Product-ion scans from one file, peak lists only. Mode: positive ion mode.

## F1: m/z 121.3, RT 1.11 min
{"productMz": [74.0, 74.9, 78.9, 92.9, 94.0, 101.9, 102.9, 104.0, 112.8],
 "rel": [245, 471, 45, 818, 146, 96, 999, 82, 16]}

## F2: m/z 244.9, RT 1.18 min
{"productMz": [85.9, 112.0, 120.0, 129.0, 130.0, 132.1, 147.0, 148.0, 181.0, 185.1, 198.1, 199.1, 217.2, 226.0, 227.0, 228.1, 235.6, 236.2],
 "rel": [236, 161, 86, 73, 49, 36, 696, 121, 130, 25, 34, 52, 188, 306, 999, 105, 45, 28]}

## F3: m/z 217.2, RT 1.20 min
{"productMz": [70.0, 120.0, 172.2, 189.0, 199.0],
 "rel": [999, 538, 517, 258, 53]}

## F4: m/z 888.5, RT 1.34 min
{"productMz": [383.2, 454.5, 527.1, 627.4, 661.3, 772.4, 814.7, 843.6, 847.1, 869.4, 870.3, 871.4],
 "rel": [608, 42, 19, 999, 38, 18, 39, 18, 41, 82, 44, 116]}

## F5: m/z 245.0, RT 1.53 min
{"productMz": [85.9, 112.0, 120.1, 129.0, 130.0, 146.9, 147.9, 181.0, 185.1, 198.1, 199.1, 217.0, 226.1, 227.0, 228.1, 235.0, 235.6, 236.1],
 "rel": [223, 152, 87, 74, 44, 704, 133, 151, 36, 30, 67, 220, 335, 999, 107, 31, 55, 40]}

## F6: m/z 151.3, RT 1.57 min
{"productMz": [71.0, 81.0, 95.0, 103.9, 104.9, 105.9, 107.1, 108.0, 109.0, 109.8, 123.0, 127.9, 132.8, 133.9, 134.9, 139.3],
 "rel": [29, 76, 14, 197, 226, 85, 30, 11, 54, 188, 14, 24, 572, 999, 260, 17]}

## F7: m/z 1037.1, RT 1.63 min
{"productMz": [807.3, 835.4, 908.5, 920.3, 921.6, 938.3, 977.5, 987.3, 992.4, 993.7, 996.7, 1000.4, 1006.5, 1008.0, 1017.4, 1018.3, 1019.5, 1020.3],
 "rel": [70, 71, 71, 68, 95, 185, 64, 61, 181, 75, 78, 61, 104, 61, 168, 999, 732, 117]}

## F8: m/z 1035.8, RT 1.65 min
{"productMz": [605.2, 735.4, 844.4, 873.3, 908.4, 915.4, 936.3, 937.4, 938.5, 986.4, 987.5, 990.5, 991.5, 1016.5, 1017.4, 1018.3, 1019.4, 1030.6],
 "rel": [41, 71, 88, 111, 74, 52, 44, 48, 143, 163, 97, 152, 111, 425, 999, 486, 82, 111]}

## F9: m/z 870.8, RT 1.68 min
{"productMz": [321.4, 338.4, 339.3, 340.3, 419.3, 475.2, 476.4, 546.2, 759.1, 780.4, 813.4, 825.5, 833.3, 835.4, 847.7, 851.4, 852.3, 853.5],
 "rel": [118, 999, 790, 48, 61, 113, 35, 38, 39, 41, 23, 53, 18, 34, 34, 139, 325, 169]}

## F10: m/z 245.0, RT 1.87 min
{"productMz": [85.9, 111.9, 116.0, 120.0, 129.0, 130.0, 132.0, 146.9, 147.9, 181.0, 185.0, 198.0, 199.0, 217.0, 226.1, 227.1, 228.0, 235.3],
 "rel": [172, 133, 18, 56, 66, 46, 25, 734, 117, 139, 20, 25, 46, 166, 274, 999, 102, 36]}

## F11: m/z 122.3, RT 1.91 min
{"productMz": [70.0, 76.0, 80.1, 80.9, 81.8, 93.0, 93.9, 94.9, 104.1, 105.0, 113.3, 122.4],
 "rel": [317, 48, 95, 312, 39, 117, 286, 999, 193, 794, 274, 41]}

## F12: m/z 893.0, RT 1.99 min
{"productMz": [384.3, 554.6, 628.4, 629.4, 677.5, 774.4, 795.4, 810.5, 829.4, 856.4, 860.4, 861.2, 866.5, 872.2, 873.3, 874.3, 875.4, 876.5],
 "rel": [70, 429, 422, 349, 81, 71, 92, 90, 70, 92, 298, 71, 82, 76, 543, 999, 411, 165]}

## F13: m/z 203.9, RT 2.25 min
{"productMz": [69.9, 85.9, 112.9, 113.9, 116.1, 132.0, 136.0, 142.8, 144.0, 157.0, 158.1, 171.1, 174.4, 175.0, 175.9, 184.9, 186.1, 187.2],
 "rel": [59, 806, 287, 34, 48, 493, 26, 296, 32, 372, 98, 28, 34, 81, 81, 999, 416, 97]}

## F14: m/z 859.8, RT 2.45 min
{"productMz": [647.3, 686.1, 740.4, 746.4, 760.4, 761.5, 773.6, 815.5, 840.3, 841.0, 841.5, 842.2, 843.4],
 "rel": [64, 38, 33, 97, 66, 31, 33, 30, 130, 268, 136, 404, 999]}

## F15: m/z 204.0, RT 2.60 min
{"productMz": [69.8, 85.9, 112.9, 120.0, 131.9, 132.9, 142.9, 144.0, 147.1, 157.1, 158.1, 169.0, 174.8, 176.9, 184.8, 185.9, 187.0, 195.6],
 "rel": [134, 522, 118, 20, 325, 55, 257, 49, 30, 135, 135, 18, 138, 61, 999, 295, 139, 23]}

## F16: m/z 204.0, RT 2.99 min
{"productMz": [70.0, 85.9, 87.0, 112.8, 113.8, 129.9, 132.1, 142.9, 144.0, 156.0, 157.0, 158.0, 162.0, 175.0, 176.0, 184.9, 185.9, 187.2],
 "rel": [126, 729, 31, 242, 33, 41, 462, 430, 38, 35, 295, 126, 25, 87, 70, 999, 422, 92]}

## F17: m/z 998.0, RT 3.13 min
{"productMz": [474.3, 627.7, 656.3, 657.3, 674.5, 684.4, 685.4, 893.5, 978.5, 979.3, 980.2, 981.5],
 "rel": [204, 67, 117, 160, 37, 999, 559, 35, 35, 68, 38, 91]}

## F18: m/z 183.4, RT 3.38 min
{"productMz": [70.0, 86.0, 116.0, 136.0, 137.0, 138.1, 155.1, 156.0, 164.0, 164.9, 165.9, 167.0],
 "rel": [10, 40, 46, 181, 199, 26, 24, 17, 14, 669, 999, 45]}

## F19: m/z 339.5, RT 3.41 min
{"productMz": [149.1, 156.0, 163.1, 170.1, 184.1, 191.2, 198.1, 212.1, 226.2, 240.2, 254.3, 268.3, 282.3, 303.3, 304.4, 320.7, 321.3, 322.2],
 "rel": [31, 30, 32, 29, 44, 29, 54, 63, 67, 59, 68, 62, 36, 508, 132, 46, 999, 261]}

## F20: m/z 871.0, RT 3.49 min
{"productMz": [338.4, 339.3, 340.4, 476.1, 754.5, 756.4, 766.6, 842.5, 848.1, 849.0, 851.6, 852.4, 853.3, 854.5, 855.6],
 "rel": [999, 737, 170, 466, 44, 46, 63, 102, 54, 94, 286, 442, 756, 55, 45]}

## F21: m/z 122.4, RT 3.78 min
{"productMz": [69.0, 70.0, 80.9, 94.0, 95.0, 103.9, 105.0, 112.0, 113.4],
 "rel": [71, 208, 260, 27, 999, 61, 831, 101, 117]}

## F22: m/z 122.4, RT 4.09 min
{"productMz": [69.9, 73.9, 80.9, 82.0, 94.0, 94.9, 104.0, 104.9, 105.8, 109.9, 113.5],
 "rel": [265, 20, 245, 43, 49, 999, 116, 501, 21, 22, 65]}

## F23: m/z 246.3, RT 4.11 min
{"productMz": [85.9, 119.9, 129.0, 132.0, 132.9, 146.9, 148.0, 181.1, 199.1, 200.0, 201.0, 217.0, 218.1, 219.2, 227.0, 228.0, 229.0, 236.8],
 "rel": [655, 223, 410, 88, 359, 181, 510, 301, 117, 203, 135, 418, 116, 67, 509, 785, 999, 113]}

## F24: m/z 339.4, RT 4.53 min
{"productMz": [142.1, 149.0, 156.1, 163.0, 170.0, 177.1, 184.1, 198.2, 212.1, 226.2, 240.1, 254.2, 268.2, 282.3, 303.2, 304.3, 321.2, 322.2],
 "rel": [34, 34, 29, 33, 41, 35, 45, 58, 61, 67, 72, 70, 50, 51, 493, 116, 999, 250]}

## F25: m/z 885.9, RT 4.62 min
{"productMz": [566.2, 657.4, 710.3, 756.4, 762.5, 780.4, 842.5, 853.6, 865.8, 866.4, 867.5, 868.4, 869.0, 870.2],
 "rel": [50, 121, 999, 50, 46, 100, 51, 174, 48, 589, 276, 148, 170, 47]}

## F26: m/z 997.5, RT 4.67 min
{"productMz": [657.3, 684.3, 685.4, 783.8, 797.5, 819.5, 900.6, 939.7, 955.5, 961.4, 962.6, 978.3, 979.3, 980.4],
 "rel": [79, 999, 419, 78, 33, 34, 101, 34, 36, 31, 39, 81, 75, 59]}

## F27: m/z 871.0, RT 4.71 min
{"productMz": [338.4, 339.4, 340.4, 420.5, 475.2, 475.9, 588.4, 600.0, 625.4, 682.1, 757.5, 835.3, 848.6, 851.4, 852.5, 853.4, 854.2, 858.8],
 "rel": [999, 807, 67, 42, 151, 103, 87, 79, 34, 33, 33, 79, 37, 92, 243, 197, 103, 89]}

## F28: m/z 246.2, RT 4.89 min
{"productMz": [85.9, 119.9, 129.1, 132.0, 132.9, 146.9, 148.1, 181.0, 199.1, 200.0, 201.1, 217.0, 218.1, 227.0, 228.0, 229.0, 236.0, 236.9],
 "rel": [794, 256, 368, 75, 338, 241, 432, 355, 166, 169, 61, 482, 100, 646, 911, 999, 49, 110]}

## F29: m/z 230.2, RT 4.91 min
{"productMz": [69.9, 70.9, 85.9, 114.0, 114.9, 115.9, 117.0, 131.9, 133.0, 141.0, 159.0, 166.0, 181.0, 183.0, 184.0, 211.0, 212.1, 213.0],
 "rel": [593, 29, 48, 35, 93, 999, 60, 15, 30, 18, 111, 18, 104, 238, 175, 145, 242, 113]}

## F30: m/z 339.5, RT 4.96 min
{"productMz": [149.1, 156.0, 163.1, 170.1, 177.1, 184.2, 198.2, 212.1, 226.2, 240.2, 254.2, 268.3, 282.4, 303.3, 304.3, 320.2, 321.2, 322.2],
 "rel": [41, 34, 32, 47, 34, 46, 47, 75, 66, 73, 70, 57, 47, 478, 128, 31, 999, 259]}

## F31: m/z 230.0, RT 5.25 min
{"productMz": [69.9, 71.0, 85.9, 114.0, 115.0, 115.9, 116.9, 133.0, 141.0, 159.0, 166.0, 180.9, 183.0, 184.0, 201.1, 211.0, 212.1, 213.0],
 "rel": [542, 27, 57, 41, 99, 999, 66, 29, 25, 105, 21, 109, 219, 175, 19, 148, 253, 131]}

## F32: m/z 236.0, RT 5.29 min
{"productMz": [69.9, 109.9, 110.9, 122.0, 137.9, 139.0, 162.0, 163.0, 165.9, 167.0, 190.0, 191.0, 207.0, 208.0, 209.0, 217.0, 218.0, 227.1],
 "rel": [74, 424, 28, 14, 122, 12, 501, 62, 999, 96, 196, 59, 619, 78, 24, 230, 115, 22]}

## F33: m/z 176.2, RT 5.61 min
{"productMz": [59.8, 69.9, 71.9, 112.0, 114.1, 115.9, 117.0, 118.0, 128.9, 129.9, 131.1, 139.9, 149.0, 157.0, 158.0, 159.0],
 "rel": [372, 12, 34, 25, 22, 300, 16, 16, 95, 218, 23, 13, 14, 999, 702, 115]}

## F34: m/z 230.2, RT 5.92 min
{"productMz": [69.8, 70.9, 85.9, 114.0, 115.0, 115.9, 116.9, 132.9, 141.1, 159.0, 166.1, 181.0, 183.1, 184.0, 201.1, 211.0, 212.0, 213.0],
 "rel": [638, 30, 55, 30, 97, 999, 77, 28, 20, 117, 15, 101, 250, 188, 16, 142, 285, 134]}

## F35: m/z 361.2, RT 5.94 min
{"productMz": [116.0, 129.2, 132.0, 213.1, 214.0, 227.0, 228.0, 229.0, 243.1, 244.1, 245.0, 246.0, 263.1, 324.3, 325.2, 342.2, 343.1, 344.1],
 "rel": [23, 16, 52, 71, 55, 17, 25, 157, 36, 15, 999, 131, 17, 19, 25, 72, 99, 54]}

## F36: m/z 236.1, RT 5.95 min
{"productMz": [69.8, 110.0, 110.9, 122.1, 137.9, 162.1, 163.1, 165.9, 166.9, 189.9, 191.1, 207.1, 208.0, 209.2, 217.0, 218.0, 226.8, 227.7],
 "rel": [61, 412, 27, 19, 123, 535, 63, 999, 84, 196, 61, 569, 62, 17, 217, 107, 30, 22]}

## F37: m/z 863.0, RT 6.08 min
{"productMz": [326.2, 548.3, 641.4, 747.5, 778.5, 788.6, 799.5, 830.4, 843.5, 844.4, 845.5, 846.4],
 "rel": [69, 242, 140, 65, 30, 69, 31, 33, 196, 999, 496, 72]}

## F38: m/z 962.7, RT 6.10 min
{"productMz": [548.4, 570.2, 641.6, 740.3, 741.4, 792.4, 793.4, 829.1, 887.4, 888.5, 927.9, 944.5, 945.5],
 "rel": [122, 32, 14, 250, 105, 999, 563, 28, 188, 62, 14, 50, 116]}

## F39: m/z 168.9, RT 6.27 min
{"productMz": [69.9, 76.9, 94.9, 119.9, 120.9, 121.9, 123.0, 123.9, 125.0, 126.9, 132.9, 134.0, 140.0, 141.0, 147.9, 150.0, 150.9, 152.0],
 "rel": [261, 35, 169, 912, 379, 999, 49, 234, 42, 81, 35, 19, 26, 228, 32, 258, 649, 355]}

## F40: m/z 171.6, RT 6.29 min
{"productMz": [70.0, 72.0, 83.0, 86.0, 87.8, 110.0, 125.0, 126.0, 134.9, 139.0, 143.0, 144.0, 150.6, 153.0, 154.0, 155.0, 162.5],
 "rel": [32, 45, 30, 120, 29, 115, 116, 235, 15, 27, 440, 16, 18, 999, 285, 249, 17]}

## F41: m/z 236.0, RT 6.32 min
{"productMz": [69.9, 109.9, 110.9, 122.0, 137.9, 162.0, 163.0, 166.0, 167.0, 190.0, 191.1, 207.0, 208.1, 217.0, 218.0, 219.0, 227.1, 227.6],
 "rel": [58, 460, 26, 15, 134, 522, 60, 999, 82, 192, 51, 594, 74, 233, 120, 12, 23, 16]}

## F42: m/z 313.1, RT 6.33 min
{"productMz": [116.0, 131.9, 133.0, 195.1, 197.1, 198.1, 222.9, 266.2, 267.2, 268.2, 270.1, 277.3, 294.1, 295.1, 296.1, 303.2, 304.0, 304.7],
 "rel": [55, 999, 295, 180, 447, 113, 47, 64, 88, 144, 40, 62, 610, 613, 318, 137, 217, 102]}

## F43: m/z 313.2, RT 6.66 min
{"productMz": [132.0, 133.0, 182.1, 195.1, 197.0, 198.0, 215.0, 223.1, 223.8, 267.2, 268.2, 282.2, 294.2, 295.2, 296.2, 303.5, 304.3, 305.4],
 "rel": [883, 211, 109, 218, 999, 168, 95, 99, 95, 130, 211, 116, 788, 722, 677, 274, 397, 147]}

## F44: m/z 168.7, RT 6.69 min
{"productMz": [69.9, 76.9, 88.8, 95.0, 113.0, 119.9, 121.0, 122.0, 123.0, 124.0, 127.0, 133.0, 139.0, 141.0, 150.0, 150.9, 152.0, 158.6],
 "rel": [255, 47, 18, 125, 22, 972, 321, 999, 38, 254, 124, 24, 24, 284, 214, 730, 219, 21]}

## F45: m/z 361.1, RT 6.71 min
{"productMz": [116.1, 132.1, 133.1, 213.2, 214.1, 217.1, 227.9, 228.9, 243.1, 245.0, 246.1, 301.2, 325.1, 330.9, 342.3, 343.1, 344.3, 351.6],
 "rel": [18, 71, 25, 39, 51, 22, 23, 156, 43, 999, 128, 18, 25, 18, 53, 103, 61, 23]}

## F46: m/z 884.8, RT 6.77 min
{"productMz": [575.4, 653.4, 685.4, 710.4, 711.3, 720.5, 737.5, 752.5, 770.0, 844.2, 865.3, 866.4, 867.4, 868.6],
 "rel": [53, 118, 50, 917, 364, 58, 47, 55, 52, 46, 226, 999, 392, 120]}

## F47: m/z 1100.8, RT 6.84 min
{"productMz": [577.2, 594.3, 595.3, 609.4, 745.0, 838.4, 839.5, 871.6, 872.4, 1083.5, 1084.6],
 "rel": [208, 999, 149, 239, 40, 752, 435, 556, 28, 444, 363]}

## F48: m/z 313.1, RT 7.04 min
{"productMz": [131.9, 133.0, 183.1, 195.1, 197.1, 198.1, 266.1, 267.2, 268.1, 280.3, 282.2, 291.2, 294.1, 295.2, 296.0, 303.1, 303.7, 304.7],
 "rel": [999, 86, 37, 122, 469, 51, 86, 59, 45, 34, 29, 35, 427, 310, 173, 91, 45, 75]}

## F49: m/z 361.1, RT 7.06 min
{"productMz": [132.1, 148.0, 213.1, 214.1, 227.0, 229.1, 243.1, 245.0, 246.0, 247.2, 263.0, 315.2, 324.9, 342.1, 343.2, 344.2, 351.2, 351.8],
 "rel": [69, 13, 53, 40, 16, 142, 40, 999, 108, 15, 14, 13, 15, 108, 83, 63, 19, 15]}

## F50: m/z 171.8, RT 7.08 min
{"productMz": [71.9, 84.0, 85.9, 98.0, 109.9, 112.0, 113.9, 125.0, 126.0, 130.0, 135.0, 143.0, 153.0, 154.0, 155.0, 156.2, 159.4, 162.6],
 "rel": [17, 44, 87, 18, 143, 58, 43, 137, 351, 44, 43, 373, 999, 409, 754, 18, 18, 46]}

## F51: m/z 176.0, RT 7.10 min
{"productMz": [59.8, 70.0, 71.9, 112.0, 114.0, 115.0, 115.9, 117.0, 118.0, 128.9, 130.0, 131.0, 140.0, 143.0, 157.0, 158.0, 158.9],
 "rel": [374, 11, 41, 26, 24, 11, 278, 16, 20, 121, 236, 18, 11, 13, 999, 699, 86]}

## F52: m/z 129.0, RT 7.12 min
{"productMz": [59.9, 69.9, 71.9, 84.0, 88.0, 111.0, 112.0],
 "rel": [38, 358, 999, 83, 41, 11, 102]}

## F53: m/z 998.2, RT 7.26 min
{"productMz": [345.9, 474.2, 656.4, 671.5, 684.3, 685.4, 686.3, 779.4, 875.1, 964.3, 975.0, 978.5, 979.5, 980.5, 981.6],
 "rel": [26, 108, 220, 32, 999, 281, 26, 25, 25, 29, 26, 35, 133, 95, 157]}

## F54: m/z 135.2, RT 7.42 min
{"productMz": [62.9, 72.9, 76.9, 85.9, 86.9, 87.9, 88.8, 90.0, 90.9, 93.0, 105.0, 105.9, 106.9, 115.8, 116.9, 118.0, 118.8, 125.5],
 "rel": [19, 13, 14, 959, 308, 652, 109, 11, 33, 16, 49, 40, 135, 999, 154, 19, 935, 12]}

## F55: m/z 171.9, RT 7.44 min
{"productMz": [69.9, 71.9, 84.0, 86.0, 88.0, 109.9, 111.1, 125.1, 126.0, 127.0, 130.0, 143.0, 143.9, 152.9, 154.0, 155.1, 159.8, 162.3],
 "rel": [39, 34, 17, 122, 38, 140, 66, 124, 407, 74, 68, 431, 18, 999, 408, 605, 78, 18]}

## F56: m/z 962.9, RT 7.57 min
{"productMz": [548.3, 549.5, 717.6, 740.4, 741.3, 792.3, 793.4, 878.2, 887.3, 888.5, 930.5, 932.2, 943.2, 944.7, 945.3],
 "rel": [214, 25, 12, 328, 70, 999, 286, 31, 223, 225, 12, 14, 31, 35, 129]}

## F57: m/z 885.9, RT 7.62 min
{"productMz": [540.3, 564.2, 597.4, 670.3, 682.3, 710.4, 712.2, 714.0, 753.5, 756.2, 770.3, 827.0, 840.3, 853.4, 866.5, 867.6, 868.4, 869.5],
 "rel": [47, 116, 54, 107, 50, 999, 51, 271, 50, 151, 119, 102, 168, 302, 356, 728, 449, 269]}

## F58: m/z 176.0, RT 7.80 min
{"productMz": [59.9, 70.0, 71.9, 112.0, 113.9, 115.0, 115.9, 117.0, 118.0, 129.0, 130.0, 131.1, 143.0, 157.0, 157.9, 158.9],
 "rel": [384, 11, 33, 25, 30, 11, 253, 15, 11, 121, 227, 19, 10, 999, 641, 78]}

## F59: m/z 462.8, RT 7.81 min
{"productMz": [244.2, 316.2, 344.2, 347.2, 348.2, 349.2, 364.2, 365.2, 366.3, 401.3, 403.1, 419.3, 426.3, 444.1, 445.2, 446.2, 453.0, 453.8],
 "rel": [102, 226, 92, 69, 363, 106, 204, 422, 151, 85, 81, 102, 100, 661, 999, 165, 190, 103]}

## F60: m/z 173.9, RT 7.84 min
{"productMz": [69.9, 72.0, 86.0, 87.0, 113.9, 115.9, 127.0, 128.0, 129.0, 130.0, 131.1, 140.9, 145.1, 147.0, 155.0, 155.9, 157.1, 165.1],
 "rel": [837, 376, 177, 313, 815, 638, 352, 675, 132, 235, 347, 133, 270, 145, 802, 999, 256, 258]}

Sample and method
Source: Streptomyces coelicolor
MS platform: LTQ FT
Preparation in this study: nanoDESI-MS directly from colonies on agar; polar and non-polar extraction solvents; LTQ FT instrument.
Treatment: untreated control
Method: nanoDESI-MS non-polar
Time: day 2
Material: colony on agar
Dataset: Streptomyces coelicolor vs. bacterial signaling molecules
MassIVE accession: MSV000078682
